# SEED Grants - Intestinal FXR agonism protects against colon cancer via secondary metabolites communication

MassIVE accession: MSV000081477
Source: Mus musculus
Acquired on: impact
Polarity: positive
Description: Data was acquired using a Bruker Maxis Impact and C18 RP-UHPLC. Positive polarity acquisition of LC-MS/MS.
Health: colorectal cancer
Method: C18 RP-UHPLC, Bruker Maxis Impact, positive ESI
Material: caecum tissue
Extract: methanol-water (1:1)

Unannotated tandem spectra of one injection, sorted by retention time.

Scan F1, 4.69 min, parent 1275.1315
mass/charge | 138.0545 | 187.1420 | 215.1349 | 226.1163 | 244.0871 | 272.1638 | 341.1436 | 358.1713 | 359.1728 | 366.1385 | 472.2068 | 487.1526 | 559.2346 | 658.3035 | 700.3108 | 1029.1115 | 1082.7745 | 1128.5884 | 1157.2271 | 1157.2699 | 1270.6285 | 1275.1356
rel_int | 9 | 8 | 10 | 31 | 11 | 16 | 21 | 100 | 27 | 7 | 9 | 7 | 8 | 8 | 7 | 8 | 7 | 13 | 7 | 10 | 9 | 27

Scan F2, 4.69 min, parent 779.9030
mass/charge | 86.0947 | 102.0544 | 110.0691 | 129.1013 | 136.0740 | 171.1490 | 183.1488 | 187.1475 | 199.1422 | 211.1425 | 213.0878 | 215.1361 | 244.1257 | 282.1760 | 286.1792 | 341.1770 | 348.1971 | 678.8888 | 679.3884 | 679.8859 | 736.3932 | 757.3917
rel_int | 23 | 17 | 27 | 100 | 68 | 56 | 42 | 19 | 41 | 57 | 30 | 24 | 22 | 24 | 31 | 18 | 18 | 88 | 65 | 32 | 19 | 21

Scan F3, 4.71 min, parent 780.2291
mass/charge | 110.0719 | 129.1030 | 136.0732 | 171.1470 | 173.1244 | 183.1460 | 184.0720 | 191.0810 | 199.1436 | 201.1229 | 211.1434 | 244.1261 | 282.1797 | 452.9264 | 453.2615 | 659.3347 | 670.8594 | 678.8880 | 679.3861 | 679.8896 | 757.3984 | 780.2296
rel_int | 18 | 58 | 32 | 100 | 22 | 29 | 18 | 16 | 34 | 21 | 33 | 18 | 32 | 18 | 22 | 27 | 19 | 56 | 42 | 26 | 34 | 16

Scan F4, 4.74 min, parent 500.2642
mass/charge | 86.0980 | 110.0719 | 120.0792 | 129.0995 | 173.1294 | 184.1034 | 196.1091 | 197.1155 | 198.1362 | 201.1219 | 205.1016 | 210.1270 | 211.0992 | 211.1331 | 212.1393 | 217.0777 | 225.1095 | 230.1535 | 240.1373 | 268.1219 | 474.2491 | 500.2658
rel_int | 11 | 12 | 9 | 15 | 14 | 6 | 9 | 60 | 8 | 14 | 10 | 8 | 13 | 100 | 17 | 7 | 6 | 6 | 9 | 6 | 7 | 26

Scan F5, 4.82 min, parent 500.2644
mass/charge | 196.1101 | 197.1171 | 198.1213 | 210.1273 | 211.1328 | 212.1362 | 500.2640
rel_int | 4 | 19 | 3 | 6 | 100 | 13 | 7

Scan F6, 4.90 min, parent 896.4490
mass/charge | 86.0974 | 129.1019 | 173.1266 | 201.1224 | 202.1252 | 215.1377 | 229.1182 | 230.1488 | 243.1343 | 244.1283 | 246.1093 | 248.1601 | 312.1537 | 316.1491 | 341.1800 | 355.1605 | 454.2673 | 456.2081 | 462.2985 | 470.2219 | 474.2223 | 557.2562
rel_int | 6 | 25 | 11 | 100 | 15 | 6 | 29 | 11 | 10 | 5 | 13 | 9 | 6 | 7 | 18 | 7 | 13 | 9 | 5 | 5 | 6 | 5

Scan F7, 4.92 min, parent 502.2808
mass/charge | 110.0719 | 129.1008 | 179.0923 | 196.1098 | 197.1174 | 198.1212 | 204.9238 | 210.1232 | 211.1328 | 212.1368 | 250.1737 | 487.2555 | 502.2796
rel_int | 2 | 3 | 2 | 16 | 100 | 19 | 2 | 4 | 74 | 15 | 2 | 7 | 55

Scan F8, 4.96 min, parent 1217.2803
mass/charge | 217.1166 | 373.2149 | 460.2489 | 547.2822 | 548.2827 | 676.3210 | 710.3539 | 763.3569 | 764.3672 | 864.4109 | 865.4100 | 966.9689 | 977.4877 | 978.4864 | 1057.5071 | 1106.5404 | 1107.0411 | 1140.5544 | 1141.5574 | 1163.0802 | 1211.5869 | 1212.5980
rel_int | 100 | 16 | 31 | 36 | 12 | 14 | 13 | 42 | 13 | 36 | 20 | 13 | 24 | 14 | 16 | 13 | 17 | 40 | 24 | 13 | 27 | 15

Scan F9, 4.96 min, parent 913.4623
mass/charge | 136.0750 | 157.1323 | 173.1263 | 183.1477 | 185.1277 | 201.1246 | 207.1098 | 217.1197 | 235.1084 | 254.1453 | 373.2145 | 547.2840 | 548.2862 | 676.3249 | 677.3332 | 710.3585 | 763.3597 | 764.3590 | 824.4235 | 837.4277 | 864.4023 | 865.4078
rel_int | 76 | 59 | 26 | 23 | 50 | 27 | 23 | 62 | 33 | 28 | 22 | 38 | 27 | 55 | 23 | 24 | 93 | 35 | 22 | 27 | 100 | 56

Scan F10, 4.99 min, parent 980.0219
mass/charge | 169.0956 | 186.0853 | 215.1373 | 228.1332 | 243.1323 | 268.1636 | 299.1683 | 300.1302 | 357.1754 | 413.2132 | 428.2115 | 497.2329 | 525.2300 | 542.2549 | 610.3184 | 627.3433 | 638.3112 | 655.3378 | 656.3425 | 751.3964 | 768.4250 | 980.0190
rel_int | 100 | 47 | 64 | 28 | 66 | 61 | 25 | 41 | 57 | 62 | 42 | 25 | 48 | 51 | 29 | 24 | 47 | 78 | 30 | 33 | 47 | 52

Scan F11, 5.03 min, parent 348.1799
mass/charge | 196.1103 | 197.1172 | 198.1205 | 211.1303 | 348.1804
rel_int | 11 | 100 | 18 | 2 | 6

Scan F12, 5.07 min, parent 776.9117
mass/charge | 110.0715 | 129.1006 | 130.0487 | 147.0760 | 187.1432 | 201.0873 | 201.1219 | 213.0856 | 215.1376 | 218.1122 | 225.0973 | 229.1125 | 230.1144 | 244.1267 | 248.1577 | 319.1609 | 338.1814 | 341.1797 | 441.2292 | 469.2260 | 470.2256 | 697.3129
rel_int | 57 | 65 | 42 | 95 | 25 | 34 | 79 | 26 | 16 | 100 | 89 | 21 | 17 | 16 | 16 | 19 | 65 | 39 | 22 | 61 | 18 | 23

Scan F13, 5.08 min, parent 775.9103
mass/charge | 86.0978 | 110.0708 | 129.1020 | 130.0494 | 147.0763 | 187.1431 | 201.0902 | 201.1209 | 213.0849 | 215.1395 | 218.1126 | 225.0967 | 229.1171 | 290.1605 | 319.1614 | 320.1713 | 338.1812 | 341.1811 | 342.1845 | 441.2268 | 469.2234 | 470.2231
rel_int | 15 | 43 | 60 | 55 | 100 | 21 | 17 | 59 | 14 | 15 | 71 | 81 | 17 | 16 | 16 | 15 | 43 | 20 | 16 | 18 | 59 | 24

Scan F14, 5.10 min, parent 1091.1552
mass/charge | 120.0806 | 129.1013 | 136.0746 | 230.1125 | 240.1342 | 258.1436 | 355.1240 | 359.1705 | 385.1342 | 426.2336 | 456.6762 | 513.2222 | 549.1926 | 554.3314 | 567.2027 | 568.2041 | 584.2276 | 683.3690 | 812.4130 | 813.4189 | 925.4888 | 1039.5374
rel_int | 100 | 26 | 21 | 17 | 17 | 95 | 17 | 16 | 23 | 39 | 27 | 22 | 20 | 29 | 58 | 18 | 24 | 21 | 43 | 19 | 18 | 30

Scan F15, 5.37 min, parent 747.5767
mass/charge | 84.0821 | 86.0980 | 129.1020 | 141.1028 | 173.1249 | 183.1127 | 187.1421 | 201.1223 | 202.1290 | 213.0831 | 226.1618 | 229.1158 | 230.1479 | 243.1333 | 244.1318 | 246.1074 | 254.1534 | 313.1937 | 330.1565 | 341.1800 | 455.2620 | 485.3063
rel_int | 9 | 17 | 17 | 11 | 9 | 5 | 30 | 100 | 22 | 9 | 7 | 20 | 12 | 10 | 8 | 22 | 8 | 6 | 10 | 12 | 6 | 6

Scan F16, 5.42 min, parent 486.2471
mass/charge | 146.0608 | 164.0684 | 185.1196 | 198.0914 | 199.0922 | 212.1062 | 213.1124 | 214.1143 | 256.1356 | 274.1433 | 486.2486
rel_int | 6 | 4 | 3 | 8 | 2 | 6 | 100 | 13 | 3 | 11 | 2

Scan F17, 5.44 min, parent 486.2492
mass/charge | 146.0606 | 185.1190 | 198.0909 | 212.1078 | 213.1122 | 214.1170 | 215.1362 | 256.1390 | 274.1420
rel_int | 11 | 6 | 10 | 3 | 100 | 12 | 2 | 2 | 6

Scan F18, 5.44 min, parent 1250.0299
mass/charge | 120.0798 | 129.1003 | 169.0957 | 213.0862 | 258.1440 | 259.1471 | 270.1062 | 355.1225 | 359.1705 | 385.1339 | 426.2317 | 427.2345 | 549.1936 | 550.1979 | 554.3290 | 567.2034 | 568.2053 | 683.3749 | 699.2479 | 812.4136 | 813.4190 | 1039.5415
rel_int | 41 | 21 | 23 | 23 | 81 | 18 | 33 | 21 | 16 | 26 | 32 | 16 | 23 | 16 | 18 | 100 | 34 | 15 | 17 | 30 | 14 | 15

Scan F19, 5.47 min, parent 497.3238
mass/charge | 133.0319 | 175.1423 | 180.1458 | 183.0444 | 184.0710 | 185.0721 | 197.1230 | 198.1273 | 323.1151 | 323.4012 | 328.8024 | 367.0160 | 384.0238 | 416.8655 | 424.9641 | 439.0500 | 444.1729 | 495.2857 | 497.3236
rel_int | 6 | 6 | 5 | 8 | 17 | 11 | 6 | 7 | 5 | 5 | 6 | 8 | 7 | 6 | 6 | 6 | 6 | 9 | 100

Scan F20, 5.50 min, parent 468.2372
mass/charge | 182.0941 | 183.1008 | 196.1086 | 197.1174 | 198.1198 | 199.1214
rel_int | 3 | 11 | 6 | 100 | 19 | 2

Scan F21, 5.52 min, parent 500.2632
mass/charge | 119.0899 | 196.1129 | 197.1172 | 198.1201 | 210.1298 | 211.1329 | 212.1401 | 213.1447 | 335.1900 | 351.8481 | 359.1745 | 374.1951 | 389.1849 | 402.1828 | 409.2257 | 498.3486 | 500.2664
rel_int | 2 | 7 | 100 | 19 | 5 | 45 | 7 | 3 | 3 | 2 | 2 | 3 | 4 | 3 | 6 | 4 | 15

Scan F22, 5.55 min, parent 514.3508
mass/charge | 84.0847 | 101.0617 | 114.0637 | 119.0751 | 122.0694 | 184.0801 | 189.0107 | 211.1324 | 212.1442 | 335.2339 | 354.9573 | 382.2354 | 423.2022 | 455.3276 | 484.3399 | 494.3335 | 495.3398 | 496.3435 | 498.1717 | 512.3383 | 512.5329 | 514.3516
rel_int | 1 | 1 | 1 | 1 | 1 | 1 | 1 | 4 | 1 | 1 | 1 | 1 | 1 | 1 | 5 | 1 | 1 | 1 | 1 | 34 | 1 | 100

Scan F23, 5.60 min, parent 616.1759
mass/charge | 543.1404 | 555.1621 | 556.1685 | 557.1619 | 557.3004 | 558.1656 | 559.1617 | 614.1794 | 616.1759
rel_int | 1 | 3 | 1 | 33 | 1 | 10 | 2 | 7 | 100

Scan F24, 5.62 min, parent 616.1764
mass/charge | 498.1506 | 555.1685 | 556.1689 | 557.1624 | 558.1660 | 559.1696 | 614.1807 | 616.1759
rel_int | 3 | 4 | 1 | 47 | 16 | 3 | 6 | 100

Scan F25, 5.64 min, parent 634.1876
mass/charge | 183.1069 | 184.0703 | 328.1463 | 401.2104 | 478.9232 | 511.1474 | 539.4546 | 557.1608 | 558.1677 | 614.1751 | 615.1845 | 616.1744 | 617.1757 | 618.1784 | 634.1832
rel_int | 3 | 3 | 2 | 2 | 2 | 2 | 2 | 19 | 5 | 8 | 3 | 100 | 43 | 7 | 5

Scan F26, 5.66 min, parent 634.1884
mass/charge | 100.9504 | 162.0259 | 237.1303 | 241.0810 | 337.1060 | 416.2141 | 442.8236 | 487.2705 | 498.1480 | 528.1124 | 542.8693 | 543.1396 | 557.1647 | 558.1531 | 559.1756 | 559.3655 | 570.1703 | 614.1852 | 616.1735 | 617.1828 | 618.1871 | 634.1864
rel_int | 4 | 3 | 3 | 3 | 5 | 3 | 3 | 3 | 3 | 3 | 4 | 3 | 19 | 4 | 4 | 3 | 3 | 3 | 100 | 31 | 9 | 7

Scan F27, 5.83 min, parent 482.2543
mass/charge | 79.0576 | 109.0544 | 158.0193 | 184.0727 | 196.1096 | 197.1176 | 198.1184 | 198.1853 | 210.1283 | 211.1339 | 212.1357 | 224.0633 | 229.0470 | 229.9986 | 243.1035 | 271.1042 | 299.1367 | 349.0582 | 434.1797 | 438.2631 | 467.2357 | 482.2518
rel_int | 6 | 5 | 5 | 27 | 13 | 100 | 12 | 5 | 5 | 79 | 10 | 5 | 5 | 6 | 5 | 5 | 7 | 5 | 5 | 6 | 7 | 54

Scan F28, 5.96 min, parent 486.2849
mass/charge | 196.1108 | 197.1172 | 198.1208 | 210.1259 | 211.1331 | 212.1364 | 471.2611 | 486.2847
rel_int | 11 | 100 | 14 | 2 | 56 | 10 | 3 | 48

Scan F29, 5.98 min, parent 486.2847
mass/charge | 196.1109 | 197.1171 | 198.1202 | 210.1265 | 211.1329 | 212.1368 | 471.2634 | 486.2845
rel_int | 11 | 100 | 13 | 3 | 48 | 7 | 3 | 38

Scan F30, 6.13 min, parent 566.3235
mass/charge | 104.1073 | 105.1108 | 107.0975 | 184.0725 | 184.1131 | 185.0760 | 190.9613 | 216.9770 | 224.1700 | 299.1040 | 340.2213 | 429.1670 | 445.2274 | 447.1702 | 449.1102 | 455.9726 | 473.1976 | 496.3118 | 532.2659 | 548.3167 | 548.3627 | 566.3254
rel_int | 21 | 3 | 3 | 100 | 4 | 6 | 3 | 3 | 4 | 3 | 3 | 4 | 3 | 3 | 3 | 3 | 7 | 3 | 6 | 7 | 3 | 12

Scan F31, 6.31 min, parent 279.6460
mass/charge | 86.0982 | 104.1074 | 112.9888 | 118.9207 | 124.9993 | 131.0022 | 136.9320 | 154.9405 | 162.9455 | 167.0206 | 172.9520 | 180.9571 | 184.0732 | 185.0749 | 190.9623 | 198.9685 | 208.9722 | 210.9632 | 216.9757 | 228.9747 | 240.0960 | 246.9855
rel_int | 7 | 48 | 10 | 5 | 17 | 5 | 18 | 7 | 24 | 18 | 18 | 18 | 100 | 5 | 58 | 21 | 6 | 6 | 36 | 7 | 7 | 7

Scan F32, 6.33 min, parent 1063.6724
mass/charge | 104.1071 | 184.0723 | 483.2478 | 502.3292 | 520.3391 | 521.3422 | 522.3450 | 526.3290 | 542.3216 | 543.3251 | 544.3390 | 545.3423 | 546.3449 | 1063.6711
rel_int | 16 | 39 | 5 | 6 | 100 | 25 | 5 | 5 | 10 | 4 | 94 | 26 | 5 | 29

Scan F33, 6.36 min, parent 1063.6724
mass/charge | 104.1070 | 184.0726 | 185.0764 | 258.1096 | 483.2477 | 484.2500 | 502.3268 | 520.3395 | 521.3421 | 522.3445 | 526.3287 | 534.3538 | 542.3218 | 543.3240 | 544.3387 | 545.3421 | 546.3455 | 1061.6512 | 1063.6711
rel_int | 38 | 55 | 3 | 2 | 39 | 8 | 8 | 100 | 29 | 5 | 5 | 3 | 76 | 25 | 98 | 25 | 5 | 9 | 20

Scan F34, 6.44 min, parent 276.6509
mass/charge | 104.1089 | 118.9182 | 125.0004 | 133.0174 | 136.9341 | 154.9429 | 162.9458 | 167.0224 | 172.9514 | 180.9538 | 181.0276 | 184.0721 | 185.0739 | 188.9230 | 190.9186 | 190.9624 | 192.9588 | 216.9778 | 226.9364 | 228.9722 | 240.0989 | 256.0009
rel_int | 30 | 10 | 44 | 6 | 9 | 12 | 20 | 10 | 32 | 7 | 18 | 100 | 9 | 14 | 8 | 85 | 7 | 40 | 7 | 7 | 20 | 6

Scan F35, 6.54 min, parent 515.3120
mass/charge | 104.1072 | 146.9813 | 184.0716 | 216.9780 | 240.0977 | 313.2725 | 415.2216 | 449.1960 | 459.2462 | 460.2516 | 478.3272 | 479.3317 | 515.3112
rel_int | 23 | 13 | 4 | 4 | 3 | 24 | 3 | 2 | 100 | 5 | 9 | 2 | 3

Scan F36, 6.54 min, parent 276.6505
mass/charge | 104.1090 | 112.9889 | 118.9191 | 125.0013 | 136.9294 | 149.0107 | 154.9392 | 162.9453 | 164.0171 | 167.0188 | 172.9516 | 180.9551 | 184.0726 | 185.0726 | 190.9601 | 192.9575 | 198.9680 | 216.9773 | 228.9738 | 234.9845 | 244.0267 | 246.9878
rel_int | 23 | 9 | 6 | 11 | 16 | 18 | 14 | 16 | 7 | 14 | 19 | 25 | 100 | 9 | 41 | 18 | 20 | 62 | 9 | 8 | 7 | 14

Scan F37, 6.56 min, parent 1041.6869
mass/charge | 104.1072 | 184.0720 | 459.2474 | 478.3288 | 496.3383 | 497.3423 | 498.3430 | 518.3205 | 519.3251 | 528.3439 | 546.3539 | 547.3572 | 548.3628 | 1041.6857
rel_int | 17 | 44 | 2 | 6 | 100 | 24 | 4 | 7 | 2 | 5 | 93 | 25 | 5 | 23

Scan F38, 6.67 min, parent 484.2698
mass/charge | 86.0989 | 124.9999 | 140.0677 | 145.0980 | 168.0997 | 169.0963 | 182.0914 | 184.0733 | 196.1167 | 197.1167 | 198.1219 | 210.9223 | 245.9517 | 255.1550 | 272.9274 | 318.0382 | 341.2939 | 360.3448 | 416.2062 | 436.2437 | 441.1684 | 482.3588
rel_int | 7 | 5 | 28 | 5 | 5 | 5 | 6 | 7 | 5 | 100 | 10 | 5 | 5 | 5 | 6 | 6 | 7 | 5 | 6 | 5 | 5 | 5

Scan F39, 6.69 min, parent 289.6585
mass/charge | 86.0980 | 104.1072 | 112.9907 | 124.9997 | 136.9288 | 162.9445 | 167.0207 | 181.0228 | 184.0732 | 188.9231 | 190.9632 | 196.9290 | 198.9661 | 214.9394 | 216.9781 | 228.9785 | 232.9480 | 237.9914 | 240.0984 | 252.9548 | 256.0013 | 274.0084
rel_int | 14 | 22 | 14 | 21 | 14 | 24 | 13 | 11 | 100 | 17 | 30 | 26 | 17 | 46 | 31 | 13 | 18 | 31 | 15 | 14 | 37 | 18

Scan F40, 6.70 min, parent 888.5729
mass/charge | 104.1068 | 105.1097 | 146.9798 | 184.0750 | 240.1407 | 244.0919 | 257.1848 | 339.2896 | 485.2623 | 486.2690 | 487.2676 | 504.3404 | 522.3435 | 544.2385 | 544.3368 | 545.3390 | 546.3347 | 568.7852
rel_int | 26 | 3 | 4 | 10 | 2 | 2 | 2 | 7 | 100 | 18 | 5 | 3 | 4 | 2 | 100 | 38 | 4 | 4

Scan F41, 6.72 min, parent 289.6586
mass/charge | 104.1068 | 125.0008 | 136.9289 | 149.0112 | 162.9465 | 167.0228 | 180.9548 | 184.0714 | 185.0739 | 188.9204 | 190.9615 | 192.9561 | 206.9300 | 214.9383 | 216.9762 | 228.9799 | 232.9477 | 237.9914 | 240.0959 | 252.9515 | 256.0036 | 270.9629
rel_int | 25 | 18 | 14 | 11 | 21 | 13 | 11 | 100 | 11 | 17 | 20 | 11 | 20 | 39 | 30 | 21 | 17 | 33 | 15 | 14 | 22 | 12

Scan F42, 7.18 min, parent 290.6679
mass/charge | 104.1070 | 112.9902 | 124.9999 | 131.0012 | 136.9296 | 149.0118 | 162.9475 | 163.0148 | 167.0207 | 172.9450 | 180.9566 | 184.0723 | 190.9595 | 192.9577 | 198.9629 | 208.9759 | 210.9669 | 216.9772 | 228.9760 | 232.9650 | 240.1009 | 246.9897
rel_int | 30 | 17 | 10 | 7 | 19 | 22 | 10 | 6 | 29 | 5 | 11 | 100 | 29 | 6 | 5 | 8 | 6 | 28 | 7 | 5 | 7 | 5

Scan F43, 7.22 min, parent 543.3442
mass/charge | 86.0950 | 104.1071 | 146.9809 | 164.9913 | 184.0719 | 341.3034 | 487.2787 | 488.2821 | 506.3663 | 507.3634 | 543.3413
rel_int | 2 | 24 | 16 | 2 | 3 | 25 | 100 | 10 | 3 | 2 | 3

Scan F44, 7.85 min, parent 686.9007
mass/charge | 126.0541 | 138.0587 | 139.0551 | 144.0652 | 179.0342 | 184.0730 | 186.0772 | 197.0424 | 204.0876 | 215.0509 | 252.2668 | 264.2676 | 265.2735 | 266.2732 | 272.0764 | 282.2758 | 290.0838 | 308.0968 | 366.1422 | 456.6529 | 520.5148 | 682.5604
rel_int | 20 | 6 | 8 | 12 | 8 | 43 | 26 | 7 | 14 | 13 | 16 | 100 | 26 | 11 | 10 | 14 | 13 | 8 | 7 | 6 | 13 | 6

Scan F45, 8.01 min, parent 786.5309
mass/charge | 146.9819 | 184.0730 | 185.0759 | 363.9803 | 365.9818 | 419.2502 | 443.2559 | 478.3296 | 479.3322 | 496.2332 | 498.2275 | 502.3287 | 503.3329 | 504.3327 | 514.2394 | 520.2377 | 558.2482 | 575.5029 | 576.5015 | 599.4883 | 724.4884 | 783.5616
rel_int | 6 | 76 | 4 | 7 | 4 | 6 | 10 | 56 | 15 | 13 | 6 | 100 | 28 | 5 | 4 | 7 | 5 | 21 | 9 | 6 | 4 | 5

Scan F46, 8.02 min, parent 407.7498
mass/charge | 86.0973 | 124.9990 | 131.0003 | 140.9832 | 157.0176 | 163.0143 | 165.0211 | 166.9993 | 170.9951 | 174.9900 | 181.0251 | 184.0727 | 185.0098 | 189.0047 | 190.9999 | 203.0188 | 225.0425 | 333.1464 | 334.1643 | 335.1668 | 337.2025 | 352.1770
rel_int | 18 | 46 | 16 | 15 | 13 | 100 | 12 | 14 | 19 | 33 | 21 | 86 | 25 | 34 | 15 | 15 | 14 | 23 | 32 | 35 | 20 | 13

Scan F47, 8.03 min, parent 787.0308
mass/charge | 104.1059 | 146.9821 | 163.0129 | 184.0725 | 185.0734 | 239.2369 | 363.9882 | 365.9818 | 443.2543 | 478.3271 | 479.3346 | 496.2312 | 498.2269 | 502.3292 | 503.3304 | 504.3355 | 514.2499 | 520.2318 | 558.2513 | 575.5013 | 576.5134 | 577.5117
rel_int | 4 | 5 | 4 | 79 | 7 | 4 | 7 | 4 | 4 | 68 | 16 | 12 | 8 | 100 | 31 | 7 | 5 | 7 | 5 | 23 | 8 | 4

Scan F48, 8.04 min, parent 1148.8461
mass/charge | 146.9817 | 184.0725 | 185.0759 | 575.5024 | 597.4878 | 598.4867 | 721.4736 | 722.4836 | 758.5676 | 759.5744 | 760.5759 | 780.5500 | 781.5532 | 782.5576
rel_int | 9 | 100 | 7 | 4 | 11 | 4 | 15 | 6 | 30 | 15 | 6 | 47 | 20 | 7

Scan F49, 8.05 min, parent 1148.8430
mass/charge | 125.0008 | 146.9813 | 164.9919 | 184.0724 | 185.0784 | 575.5020 | 597.4858 | 598.4857 | 721.4784 | 722.4902 | 758.5687 | 759.5732 | 760.5732 | 780.5507 | 781.5537 | 782.5609
rel_int | 3 | 13 | 2 | 100 | 5 | 3 | 10 | 4 | 18 | 7 | 36 | 18 | 5 | 53 | 25 | 5

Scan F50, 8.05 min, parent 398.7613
mass/charge | 97.9652 | 110.9758 | 124.9979 | 162.9441 | 163.0157 | 184.0745 | 216.9810 | 233.1179 | 283.2641 | 295.1880 | 296.2960 | 297.2987 | 313.2123 | 319.1924 | 320.1934 | 331.2132 | 337.2032 | 338.2063 | 339.2120 | 341.1970 | 342.1989 | 355.2107
rel_int | 3 | 3 | 4 | 3 | 10 | 5 | 5 | 3 | 4 | 3 | 6 | 3 | 6 | 29 | 7 | 18 | 100 | 15 | 6 | 7 | 3 | 20

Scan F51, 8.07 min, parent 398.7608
mass/charge | 124.9977 | 131.0844 | 133.1028 | 163.0146 | 166.0619 | 181.0228 | 184.0740 | 215.0986 | 216.9769 | 295.1980 | 296.3015 | 313.2076 | 319.1927 | 320.2081 | 331.2140 | 337.2061 | 338.2106 | 339.2071 | 341.1953 | 349.2238 | 355.2151 | 356.2228
rel_int | 3 | 4 | 3 | 23 | 3 | 7 | 13 | 3 | 9 | 5 | 6 | 6 | 36 | 9 | 12 | 100 | 20 | 7 | 6 | 5 | 35 | 7

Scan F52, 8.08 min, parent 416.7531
mass/charge | 116.9832 | 125.0015 | 130.9979 | 155.0057 | 163.0129 | 167.0333 | 170.9959 | 174.9887 | 181.0241 | 181.0508 | 184.0735 | 185.0157 | 186.9907 | 189.0065 | 191.0050 | 195.0646 | 199.0260 | 203.0211 | 225.0362 | 239.0578 | 274.0025 | 335.1546
rel_int | 32 | 33 | 30 | 27 | 100 | 54 | 48 | 60 | 49 | 32 | 76 | 59 | 27 | 56 | 26 | 28 | 29 | 54 | 33 | 34 | 29 | 27

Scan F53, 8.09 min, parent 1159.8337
mass/charge | 146.9794 | 184.0725 | 478.3254 | 502.3317 | 503.3326 | 575.5018 | 576.5104 | 597.4849 | 598.4921 | 599.4944 | 721.4770 | 722.4806 | 723.4805 | 758.5778 | 778.5464 | 780.5535 | 781.5573 | 782.5602 | 1156.3378 | 1156.8167 | 1157.3364 | 1157.8143
rel_int | 9 | 15 | 6 | 10 | 5 | 9 | 5 | 21 | 10 | 5 | 29 | 15 | 4 | 3 | 3 | 100 | 52 | 10 | 4 | 7 | 8 | 5

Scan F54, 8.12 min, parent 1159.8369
mass/charge | 146.9812 | 184.0724 | 478.3239 | 479.3305 | 502.3334 | 575.5038 | 576.5019 | 597.4839 | 598.4894 | 721.4787 | 722.4763 | 723.4800 | 758.5790 | 759.5715 | 777.5356 | 778.0336 | 778.5475 | 780.5550 | 781.5560 | 782.5559 | 1156.8142 | 1157.3380
rel_int | 14 | 12 | 4 | 4 | 6 | 13 | 9 | 19 | 6 | 30 | 16 | 4 | 5 | 4 | 4 | 6 | 7 | 100 | 57 | 9 | 6 | 5

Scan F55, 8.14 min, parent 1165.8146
mass/charge | 97.1030 | 104.1073 | 184.0726 | 198.0852 | 478.3279 | 479.3321 | 498.2249 | 502.3303 | 503.3337 | 575.5005 | 576.5052 | 758.5696 | 759.5804 | 780.5460 | 781.5548 | 878.0599 | 879.0651 | 938.4858 | 997.5535 | 1163.8516 | 1164.3052 | 1165.8163
rel_int | 7 | 8 | 87 | 9 | 67 | 17 | 8 | 100 | 39 | 45 | 28 | 20 | 16 | 22 | 8 | 11 | 10 | 7 | 7 | 7 | 17 | 44

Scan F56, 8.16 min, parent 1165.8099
mass/charge | 184.0717 | 198.0878 | 363.9832 | 478.3281 | 479.3347 | 502.3299 | 503.3367 | 504.3355 | 558.2507 | 575.5045 | 576.5146 | 598.4793 | 721.4871 | 722.4782 | 758.5696 | 759.5785 | 780.5555 | 781.5551 | 878.0612 | 938.4761 | 997.5513 | 1165.8088
rel_int | 80 | 7 | 7 | 38 | 9 | 100 | 22 | 5 | 8 | 37 | 17 | 6 | 6 | 6 | 25 | 11 | 14 | 9 | 6 | 7 | 6 | 48

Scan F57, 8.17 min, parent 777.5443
mass/charge | 86.0980 | 146.9810 | 164.9914 | 184.0724 | 239.2354 | 263.2365 | 465.2386 | 478.3288 | 479.3332 | 502.3276 | 524.3175 | 575.5040 | 576.5095 | 597.4846 | 598.4880 | 721.4771 | 722.4828
rel_int | 4 | 77 | 8 | 34 | 5 | 3 | 7 | 7 | 2 | 8 | 3 | 51 | 11 | 100 | 19 | 76 | 16

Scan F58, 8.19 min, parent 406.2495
mass/charge | 86.0981 | 125.0000 | 140.9818 | 157.0141 | 163.0146 | 167.0335 | 169.0161 | 170.9940 | 174.9901 | 181.0258 | 184.0734 | 185.0133 | 189.0060 | 191.0003 | 225.0394 | 240.1001 | 333.1474 | 334.1630 | 335.1664 | 337.2066 | 351.1597 | 352.1814
rel_int | 28 | 41 | 14 | 18 | 82 | 14 | 20 | 31 | 29 | 28 | 100 | 25 | 40 | 17 | 20 | 13 | 16 | 34 | 51 | 17 | 15 | 26

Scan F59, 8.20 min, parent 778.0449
mass/charge | 123.1154 | 146.9814 | 164.9921 | 184.0728 | 239.2358 | 441.2401 | 465.2364 | 478.3259 | 502.3249 | 575.5031 | 576.5082 | 597.4847 | 598.4878 | 721.4781 | 722.4792 | 723.4880
rel_int | 3 | 75 | 6 | 78 | 3 | 3 | 6 | 4 | 5 | 48 | 10 | 100 | 26 | 75 | 21 | 2

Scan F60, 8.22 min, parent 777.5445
mass/charge | 86.0976 | 146.9816 | 164.9917 | 184.0728 | 239.2356 | 441.2386 | 465.2372 | 478.3304 | 502.3275 | 524.3092 | 575.5029 | 576.5062 | 597.4852 | 598.4880 | 721.4783 | 722.4811
rel_int | 3 | 72 | 7 | 34 | 2 | 3 | 7 | 5 | 5 | 3 | 46 | 9 | 100 | 20 | 79 | 19

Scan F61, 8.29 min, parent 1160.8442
mass/charge | 146.9815 | 184.0730 | 185.0771 | 502.3349 | 575.5031 | 597.4879 | 598.4905 | 621.4898 | 622.4968 | 721.4780 | 722.4811 | 745.4854 | 758.5714 | 759.5783 | 760.5729 | 780.5521 | 781.5574 | 782.5682 | 783.5762 | 784.5703 | 804.5516 | 805.5546
rel_int | 9 | 100 | 7 | 6 | 7 | 12 | 7 | 5 | 4 | 18 | 9 | 3 | 16 | 7 | 4 | 56 | 22 | 22 | 6 | 3 | 22 | 10

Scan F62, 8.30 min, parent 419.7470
mass/charge | 86.0987 | 124.9999 | 140.9838 | 163.0154 | 164.0171 | 166.9997 | 170.9932 | 174.9897 | 181.0255 | 181.0511 | 182.9997 | 183.0307 | 184.0718 | 185.0166 | 187.0071 | 189.0052 | 225.0388 | 240.0945 | 333.1538 | 334.1668 | 335.1622 | 352.1811
rel_int | 16 | 29 | 19 | 100 | 16 | 20 | 32 | 24 | 17 | 18 | 22 | 17 | 75 | 23 | 28 | 74 | 25 | 20 | 17 | 19 | 26 | 21

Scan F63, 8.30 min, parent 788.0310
mass/charge | 124.9995 | 184.0725 | 185.0755 | 186.0770 | 478.3294 | 479.3339 | 496.2321 | 502.3280 | 503.3313 | 575.5028 | 576.5053 | 784.5764 | 785.5774
rel_int | 3 | 100 | 27 | 10 | 12 | 4 | 2 | 21 | 6 | 4 | 3 | 4 | 3
